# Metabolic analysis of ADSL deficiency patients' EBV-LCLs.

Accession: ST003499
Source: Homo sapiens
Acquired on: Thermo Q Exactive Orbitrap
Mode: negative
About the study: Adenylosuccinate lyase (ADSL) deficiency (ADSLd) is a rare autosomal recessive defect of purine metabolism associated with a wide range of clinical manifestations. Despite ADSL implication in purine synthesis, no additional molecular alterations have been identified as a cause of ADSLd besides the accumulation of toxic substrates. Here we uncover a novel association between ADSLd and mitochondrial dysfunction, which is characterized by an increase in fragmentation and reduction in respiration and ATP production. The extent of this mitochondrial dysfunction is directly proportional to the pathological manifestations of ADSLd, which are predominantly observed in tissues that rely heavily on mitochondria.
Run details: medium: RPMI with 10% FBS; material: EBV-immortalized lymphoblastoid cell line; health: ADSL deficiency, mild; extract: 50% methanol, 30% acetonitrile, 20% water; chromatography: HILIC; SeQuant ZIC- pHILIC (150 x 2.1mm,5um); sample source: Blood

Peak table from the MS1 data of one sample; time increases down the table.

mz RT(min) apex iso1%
268.740 13.00 5.3e4 -
221.030 13.00 5.3e4 -
112.052 13.00 4.9e4 -
73.030 13.02 4.2e5 -
611.146 13.02 3.2e5 33
252.925 13.02 2.4e5 -
98.967 13.02 1.9e5 -
330.902 13.02 6.3e4 -
201.041 13.02 5.7e4 -
85.030 13.04 2.9e5 -
305.069 13.04 2.8e5 21
163.025 13.04 7.9e4 -
209.030 13.04 7.3e4 -
155.035 13.04 5.2e4 -
289.068 13.06 3.6e5 -
215.056 13.06 8.9e4 -
271.057 13.06 8.4e4 -
110.000 13.06 6.3e4 -
236.024 13.09 3.9e5 -
88.988 13.09 2.8e5 -
374.952 13.09 6.0e4 -
129.092 13.11 5.5e5 -
140.072 13.11 1.4e5 -
219.186 13.11 1.1e5 -
528.960 13.11 9.4e4 -
180.067 13.11 7.7e4 -
543.936 13.11 5.4e4 -
94.993 13.13 1.3e5 -
223.029 13.13 8.4e4 -
229.072 13.13 8.1e4 -
166.023 13.13 6.6e4 -
245.067 13.13 5.5e4 -
371.539 13.15 3.9e5 34
744.086 13.15 1.4e5 33
201.077 13.15 6.7e4 -
109.030 13.15 5.0e4 -
145.014 13.15 5.0e4 -
293.534 13.15 4.7e4 -
527.956 13.17 3.1e5 -
88.988 13.17 2.6e5 -
263.476 13.17 1.6e5 -
173.046 13.17 1.2e5 -
205.035 13.17 1.1e5 -
158.082 13.17 8.7e4 -
529.956 13.17 6.9e4 -
259.083 13.17 5.6e4 -
111.009 13.19 5.0e5 -
588.076 13.19 1.9e5 20
169.066 13.19 7.7e4 -
274.057 13.19 6.2e4 -
402.012 13.21 3.3e5 -
125.900 13.21 1.6e5 -
207.051 13.21 5.9e4 -
139.040 13.21 5.5e4 -
194.937 13.23 1.8e5 -
158.935 13.23 6.4e4 -
238.901 13.23 5.3e4 -
85.030 13.25 7.0e5 -
129.092 13.25 5.1e5 -
118.952 13.25 3.0e5 -
118.942 13.25 2.0e5 -
98.956 13.25 1.3e5 -
216.919 13.25 1.1e5 -
219.185 13.25 9.4e4 -
527.974 13.25 8.6e4 -
193.024 13.25 6.1e4 -
314.897 13.25 5.3e4 -
154.966 13.28 3.9e5 -
166.975 13.28 3.5e5 -
244.953 13.28 6.9e4 -
261.073 13.30 2.4e5 -
203.056 13.30 8.6e4 -
141.056 13.30 6.8e4 -
330.862 13.30 5.3e4 -
247.057 13.32 3.6e5 -
252.884 13.32 2.0e5 -
94.993 13.32 1.3e5 -
229.047 13.32 7.5e4 -
254.882 13.34 2.1e5 -
96.978 13.34 1.7e5 -
184.062 13.34 9.7e4 -
246.062 13.34 7.6e4 -
118.918 13.38 1.5e5 -
332.860 13.38 5.9e4 -
80.917 13.40 3.2e5 -
187.061 13.40 7.8e4 -
177.040 13.40 6.5e4 -
219.051 13.40 4.9e4 -
147.030 13.42 3.8e5 7
78.919 13.42 3.1e5 -
175.061 13.42 2.1e5 -
350.861 13.42 7.0e4 -
195.051 13.42 5.8e4 -
180.842 13.42 5.6e4 -
211.098 13.42 4.8e4 -
217.072 13.44 4.9e4 -
166.040 13.47 5.2e4 -
108.046 13.49 5.1e4 -
145.087 13.49 4.8e4 -
78.959 13.51 6.5e5 -
